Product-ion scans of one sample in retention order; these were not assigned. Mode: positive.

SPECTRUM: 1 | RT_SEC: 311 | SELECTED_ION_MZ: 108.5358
#MZ,I
79.0475,18
87.0019,66
88.0216,13
88.1106,17
96.0071,31
97.0267,63
99.9479,21
105.0145,72
106.0327,100
107.0318,25
//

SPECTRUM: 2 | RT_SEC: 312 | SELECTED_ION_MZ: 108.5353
#MZ,I
81.0353,25
84.9198,7
87.0025,100
95.0066,14
96.0092,49
97.0285,15
98.0106,24
106.0354,15
//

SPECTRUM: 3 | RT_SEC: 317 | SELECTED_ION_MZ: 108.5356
#MZ,I
77.9971,26
81.0321,34
87.0018,54
96.0084,100
97.0274,65
98.0103,30
104.0365,26
106.0330,97
//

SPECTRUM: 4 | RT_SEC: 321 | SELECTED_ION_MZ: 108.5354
#MZ,I
95.0109,37
96.0092,100
98.0162,29
106.0324,93
//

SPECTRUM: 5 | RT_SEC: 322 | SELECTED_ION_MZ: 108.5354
#MZ,I
77.9961,17
82.0631,33
87.0033,100
95.0147,44
96.0087,66
97.0246,31
106.0321,55
//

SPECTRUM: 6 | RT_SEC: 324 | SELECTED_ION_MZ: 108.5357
#MZ,I
81.0313,32
87.0029,100
95.0085,73
96.0102,100
97.0263,37
98.0178,32
99.0074,39
99.9495,27
106.0308,39
//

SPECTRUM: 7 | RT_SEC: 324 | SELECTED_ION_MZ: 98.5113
#MZ,I
77.9973,21
87.0039,100
88.0234,19
96.0071,72
97.0056,24
//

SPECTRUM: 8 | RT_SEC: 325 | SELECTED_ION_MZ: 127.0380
#MZ,I
81.0147,3
81.0351,4
84.0553,4
84.9561,8
99.0404,10
104.0272,4
109.0281,15
110.1040,4
113.0408,4
127.0370,100
//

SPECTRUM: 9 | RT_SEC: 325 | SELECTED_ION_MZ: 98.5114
#MZ,I
84.0728,19
85.9934,23
86.1161,11
87.0020,100
88.0215,88
88.0974,35
96.0076,84
//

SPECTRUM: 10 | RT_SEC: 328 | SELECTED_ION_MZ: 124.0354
#MZ,I
79.0531,9
83.0459,7
83.0605,10
90.0164,11
90.9436,12
98.9802,8
113.9673,22
118.0399,7
124.0388,100
//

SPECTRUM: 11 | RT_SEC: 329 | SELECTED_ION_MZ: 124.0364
#MZ,I
101.0193,12
101.8722,5
106.0326,14
113.9624,6
115.0362,14
124.0360,100
//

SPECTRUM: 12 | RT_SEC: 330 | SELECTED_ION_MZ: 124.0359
#MZ,I
79.0139,11
88.0200,11
99.9496,8
111.0219,6
116.0059,9
119.0112,8
124.0369,100
//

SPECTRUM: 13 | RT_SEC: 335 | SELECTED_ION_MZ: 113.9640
#MZ,I
86.0594,27
87.0054,16
90.9443,49
111.0253,28
113.9609,100
//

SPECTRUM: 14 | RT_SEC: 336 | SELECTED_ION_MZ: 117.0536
#MZ,I
75.0547,11
90.9438,8
95.0344,11
98.9672,8
99.0458,39
104.0362,15
106.0316,10
117.0527,100
//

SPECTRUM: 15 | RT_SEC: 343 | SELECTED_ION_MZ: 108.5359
#MZ,I
77.9981,19
81.0328,21
86.0063,21
87.0032,100
96.0074,22
97.0270,41
106.0321,26
//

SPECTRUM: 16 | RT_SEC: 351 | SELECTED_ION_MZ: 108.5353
#MZ,I
87.0031,21
96.0072,37
97.0264,26
106.0313,100
//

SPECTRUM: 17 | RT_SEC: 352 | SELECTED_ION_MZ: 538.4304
#MZ,I
82.0298,4
212.2552,5
256.2555,12
294.1113,5
300.2970,9
308.9614,4
344.3252,8
498.4922,10
511.0803,5
538.4311,100
//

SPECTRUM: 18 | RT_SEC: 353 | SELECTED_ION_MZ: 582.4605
#MZ,I
101.0545,5
256.2579,8
300.2930,7
318.9200,5
344.3139,9
350.8459,6
456.1495,5
496.9517,5
565.4836,5
582.4588,100
//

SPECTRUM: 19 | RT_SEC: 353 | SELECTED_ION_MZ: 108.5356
#MZ,I
87.0045,59
96.0102,67
97.0287,26
99.9467,27
106.0318,100
//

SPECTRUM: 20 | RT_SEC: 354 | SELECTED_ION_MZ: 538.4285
#MZ,I
147.9889,6
208.9695,7
256.2633,13
300.2791,7
301.3145,7
402.9972,6
448.0003,6
459.5472,8
494.7926,7
538.4324,100
//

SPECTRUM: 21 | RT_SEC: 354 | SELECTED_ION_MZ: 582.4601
#MZ,I
256.2629,15
295.6967,4
297.1537,4
300.2849,7
344.3178,3
373.8705,4
388.3549,5
477.4048,4
535.0071,3
582.4593,100
//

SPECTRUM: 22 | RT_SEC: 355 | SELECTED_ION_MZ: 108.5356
#MZ,I
81.0309,64
86.0078,81
87.0022,100
95.0322,41
106.0314,85
//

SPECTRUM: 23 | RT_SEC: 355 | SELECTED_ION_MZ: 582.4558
#MZ,I
120.0665,5
146.1185,8
182.0845,5
256.1586,5
256.2597,10
257.2761,6
300.2866,11
405.4863,5
520.4290,8
582.4597,100
//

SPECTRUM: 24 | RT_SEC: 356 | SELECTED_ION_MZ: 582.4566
#MZ,I
168.1127,8
240.2796,8
243.2326,11
346.9559,9
356.8259,10
388.3417,16
389.3459,10
419.8208,10
432.3675,17
582.4550,100
//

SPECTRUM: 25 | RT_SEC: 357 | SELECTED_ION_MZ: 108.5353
#MZ,I
87.0014,84
87.0592,43
88.0014,41
90.9482,28
96.0066,75
97.0296,71
100.0362,20
106.0310,100
//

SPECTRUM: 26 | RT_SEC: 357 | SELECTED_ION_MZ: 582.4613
#MZ,I
176.1312,7
256.2545,7
389.3509,10
432.3502,15
432.3743,11
465.0791,6
519.9785,8
571.4979,10
579.6833,6
582.4534,100
//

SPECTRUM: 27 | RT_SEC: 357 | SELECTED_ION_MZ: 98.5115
#MZ,I
77.9951,26
79.0187,44
81.0312,31
87.0034,78
96.0096,100
//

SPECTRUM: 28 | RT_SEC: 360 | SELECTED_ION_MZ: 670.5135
#MZ,I
202.1009,5
388.3530,7
432.3664,8
433.3656,5
476.3902,8
477.3974,6
520.4211,7
566.3730,5
622.0325,18
670.5110,100
//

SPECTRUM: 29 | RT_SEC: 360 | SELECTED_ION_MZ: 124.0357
#MZ,I
87.0264,3
113.0161,4
113.9520,6
124.0357,100
//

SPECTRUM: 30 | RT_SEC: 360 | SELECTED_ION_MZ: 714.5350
#MZ,I
194.1432,4
199.1269,4
432.3657,8
460.8853,4
476.3987,10
521.4244,4
526.9196,4
564.4424,5
712.9172,4
714.5349,100
//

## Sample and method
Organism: Homo sapiens
Mass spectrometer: maXis
Run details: blank injection
Clinical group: cystic fibrosis
Extract: ethyl acetate and methanol
Method: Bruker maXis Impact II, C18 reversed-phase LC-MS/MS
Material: sputum
Study: Longitudinal CF Sputum Samples
